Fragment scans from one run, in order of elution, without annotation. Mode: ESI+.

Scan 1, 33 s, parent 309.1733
M [4-15%]: 123.0407 151.0416 169.0519 173.0505 182.0499 203.0365 214.0304 214.0644 216.0446 220.0404 226.0797 232.0716 234.0568 242.0567 259.0588 261.0737 271.1037 274.0475 291.0651 292.0713 293.0608
S [15-50%]: 129.0255 260.0675 276.0969
Vs [above 50% of base peak]: 181.0487 225.0756 231.0642 275.0919

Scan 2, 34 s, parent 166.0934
M [4-15%]: 91.0412 91.0559 104.0518 119.0696 138.0688 149.1103
S [15-50%]: 121.0826
Vs [above 50% of base peak]: 103.0533 120.0800

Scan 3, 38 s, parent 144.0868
M [4-15%]: 77.0351 90.0309 91.0516 103.0539 113.0297 115.0221 118.0599 127.0513 128.0491 129.0552
S [15-50%]: 116.0587 142.0667
Vs [above 50% of base peak]: 115.0530 117.0578

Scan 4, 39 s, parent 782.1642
M [4-15%]: 145.0821 161.1061
S [15-50%]: 622.0291
Vs [above 50% of base peak]: 144.0790

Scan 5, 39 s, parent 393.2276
M [4-15%]: 145.0917 153.0557 165.0547 166.0217 178.0329 179.0361 183.0779 185.1747 191.0756 195.0650 203.0269 215.1310 218.0838 247.0567 275.0614 287.0557 307.1319 323.1354 329.1819 335.1603
S [15-50%]: 139.0378 149.0216 153.0195 165.0160 224.0644 237.0534 303.0509
Vs [above 50% of base peak]: 223.0579

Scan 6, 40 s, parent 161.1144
M [4-15%]: 91.0550 103.0527 116.0566 118.0689 127.0518 128.0564 142.0659 145.0824 155.0600
S [15-50%]: 115.0537 117.0675
Vs [above 50% of base peak]: 143.0728 144.0795

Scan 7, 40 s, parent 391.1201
M [4-15%]: 84.0458 110.0619 127.0383 137.0571 141.0446 149.0121 151.0356 154.0213 163.0385 167.0317 177.0531 179.0311 181.0475 191.0707 209.0436 224.0632 247.0133 247.0591 275.0594 288.0522 296.0663 300.9718 303.0482 305.0654 347.1874
S [15-50%]: 139.0398 153.0173
Vs [above 50% of base peak]: 223.0603

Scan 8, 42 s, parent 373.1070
M [4-15%]: 99.0452 144.0794 159.0895 172.1127 178.0511 205.0448 219.0683 224.0585 247.9334 255.1299 260.1064 265.9295 266.0584 268.0666 269.9360 284.0656 297.0633 298.0482 313.0680 353.9582 356.9581
S [15-50%]: 153.0180 177.0553 267.0629 287.0546 295.0629 312.0623
Vs [above 50% of base peak]: 223.0616

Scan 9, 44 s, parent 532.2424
M [4-15%]: 231.0636 233.0596 265.0882 293.0814 297.1104 303.0464 319.0790 325.0992 357.1308
S [15-50%]: 275.0921 342.1122 474.1470
Vs [above 50% of base peak]: 473.1441

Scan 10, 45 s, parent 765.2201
M [4-15%]: 115.0358 134.0692 317.0786 325.0299 358.1511 465.1419 498.1656 695.9755 721.9533
S [15-50%]: 331.1010 464.1490 602.0174 677.9587 739.9648
Vs [above 50% of base peak]: 463.1427

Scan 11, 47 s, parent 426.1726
M [4-15%]: 172.1139 196.1634 226.0673 242.0504 283.0887 302.1026 322.1273 357.2213 390.1315 409.1526 411.2337
S [15-50%]: 129.1011 149.0585 185.0736 193.0695 243.0893 255.0811 260.0904 272.0908 273.1020 274.1235 285.1008 286.0805 391.1436 424.1551
Vs [above 50% of base peak]: 242.0828 254.0831 408.1483

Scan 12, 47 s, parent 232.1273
M [4-15%]: 117.0588 118.0634 119.0689 131.0728 132.9449 133.0509 141.0695 142.0665 144.0823 146.0609 155.0672 156.0782 157.0917 159.0984 160.1046 167.0701 169.0831 170.1046 172.0749 188.0662 204.9443 214.0829
S [15-50%]: 130.0642 154.0633 168.0804
Vs [above 50% of base peak]: 143.0732 158.0959

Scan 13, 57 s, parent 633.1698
M [4-15%]: 201.0076 219.0228 237.0268 304.0499 324.0231 325.0304 332.1091 334.0679 340.9985 359.0144 377.0164 419.0382 487.0889 488.0891 503.0529 521.0573 631.0826
S [15-50%]: 303.0522 395.0329 622.0291
Vs [above 50% of base peak]: 331.1010

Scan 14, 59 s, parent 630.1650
M [4-15%]: 97.0241 143.0022 158.9940 161.0108 177.0062 185.0076 201.0038 215.0237 237.0310 245.0387 287.0453 324.0198 332.1092 341.0004 347.0577 396.0341 419.0236 433.0530 485.0455 487.0812
S [15-50%]: 219.0195 304.0541 325.0312 377.0193 395.0305 503.0509
Vs [above 50% of base peak]: 303.0515 331.1013

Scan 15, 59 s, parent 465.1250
M [4-15%]: 115.0410 163.0338 164.0379 170.0118 179.1204 190.0520 198.0152 236.1157 251.1150 283.0992 301.1268 377.0345 378.0243 395.0259 446.3216 447.3313 462.2174
S [15-50%]: 304.0541
Vs [above 50% of base peak]: 303.0533

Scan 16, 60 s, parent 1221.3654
M [4-15%]: 304.0539 465.1045
Vs [above 50% of base peak]: 303.0508

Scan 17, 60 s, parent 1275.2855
M [4-15%]: 303.0495 305.0309 363.0379 416.9891 428.9828 431.0019 503.0257 517.0259 518.0372 518.9613 521.0294 522.0257 560.0396 569.0822 634.1580 657.9294 660.0038 660.0395 667.0891 966.0994
S [15-50%]: 520.0262 633.1375 649.1099 659.0089 666.0914
Vs [above 50% of base peak]: 519.0215 658.0083 665.0791

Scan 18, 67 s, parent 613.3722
M [4-15%]: 125.9671 135.0794 255.1702 274.1110 292.0926 540.0022 610.3234
S [15-50%]: 235.1200 304.0530 335.1660
Vs [above 50% of base peak]: 303.0499

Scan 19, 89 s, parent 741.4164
Vs [above 50% of base peak]: 590.6459

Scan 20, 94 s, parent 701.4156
S [15-50%]: 97.0982
Vs [above 50% of base peak]: 181.0468 622.0263 644.0014

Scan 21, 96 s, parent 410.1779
M [4-15%]: 127.0441 133.0661 204.0798 254.0867 257.1028 258.0817 260.0904 267.0878 284.0906 289.9601 311.1912 321.2366 339.2166 340.2263 357.2230 375.1402
S [15-50%]: 272.0844 273.0983 286.1018 374.1362 393.1469
Vs [above 50% of base peak]: 285.1010 392.1497

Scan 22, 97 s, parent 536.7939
M [4-15%]: 82.0651 97.0269 113.0619 115.0369 124.1045 127.0404 140.1035 145.0480 145.0980 147.1153 149.0947 157.1088 158.1005 159.1163 161.1311 253.1996 255.2026 415.3395 416.3398 457.2104 479.1385 526.7619 527.2841
S [15-50%]: 414.3417 528.2651 528.7665
Vs [above 50% of base peak]: 112.0761 527.7653

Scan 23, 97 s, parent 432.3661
M [4-15%]: 161.1326 243.0039 271.2002 273.2216 416.3429
S [15-50%]: 112.0748 415.3396
Vs [above 50% of base peak]: 414.3352

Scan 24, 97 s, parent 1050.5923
M [4-15%]: 412.3216 1030.5144 1033.4578
S [15-50%]: 1033.5397 1034.5413
Vs [above 50% of base peak]: 1032.5393

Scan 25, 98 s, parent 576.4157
S [15-50%]: 166.0715 174.1382 276.9912 437.1490
Vs [above 50% of base peak]: 112.0748 255.2106 337.2049 339.2180 379.0293 414.3362

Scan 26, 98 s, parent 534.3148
M [4-15%]: 97.0264 115.0386 127.0346 131.0857 149.0989 173.1347 180.1398 203.1806 213.1641 229.1537 244.1376 253.1933 255.2089 259.0767 275.1016 430.3265 456.7101 461.7516 475.1246 479.1365 526.7571
S [15-50%]: 112.0750 145.0502 414.3376 415.3388 528.2644 528.7720
Vs [above 50% of base peak]: 527.7670

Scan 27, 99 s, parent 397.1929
M [4-15%]: 91.0540 117.0694 118.0651 144.0814 146.0978 162.0899 191.0883 235.1103 352.1726
S [15-50%]: 164.0696
Vs [above 50% of base peak]: 190.0864 351.1705

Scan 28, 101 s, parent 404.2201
S [15-50%]: 107.0482 118.9677 146.0597 155.1207 188.0904 229.9199 261.0997 278.1061 287.9500 291.1258 303.1435 325.0791 331.9559 336.1071 337.2119 338.1269 357.2221 373.9620 391.1962
Vs [above 50% of base peak]: 193.0746

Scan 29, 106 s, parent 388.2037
M [4-15%]: 112.0871 113.0649 121.0609 134.0709 149.0533 152.0444 163.0736 166.0459 173.0579 190.0834 191.0304 203.0808 215.0754 216.0641 217.0866 234.9899 248.0569 250.1087 311.1267 353.1511 371.1564
S [15-50%]: 133.0630 192.0724 354.1508
Vs [above 50% of base peak]: 191.0711

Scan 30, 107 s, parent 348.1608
M [4-15%]: 243.0826 243.1069
S [15-50%]: 107.0494 242.1072
Vs [above 50% of base peak]: 136.0616

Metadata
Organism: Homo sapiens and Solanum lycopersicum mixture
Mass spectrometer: maXis
Preparation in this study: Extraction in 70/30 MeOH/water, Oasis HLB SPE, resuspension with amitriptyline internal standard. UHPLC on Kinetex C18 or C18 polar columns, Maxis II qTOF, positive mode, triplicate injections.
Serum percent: 0
Material: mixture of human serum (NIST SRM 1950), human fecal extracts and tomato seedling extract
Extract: 70/30 methanol/water, SPE Oasis HLB
Dataset: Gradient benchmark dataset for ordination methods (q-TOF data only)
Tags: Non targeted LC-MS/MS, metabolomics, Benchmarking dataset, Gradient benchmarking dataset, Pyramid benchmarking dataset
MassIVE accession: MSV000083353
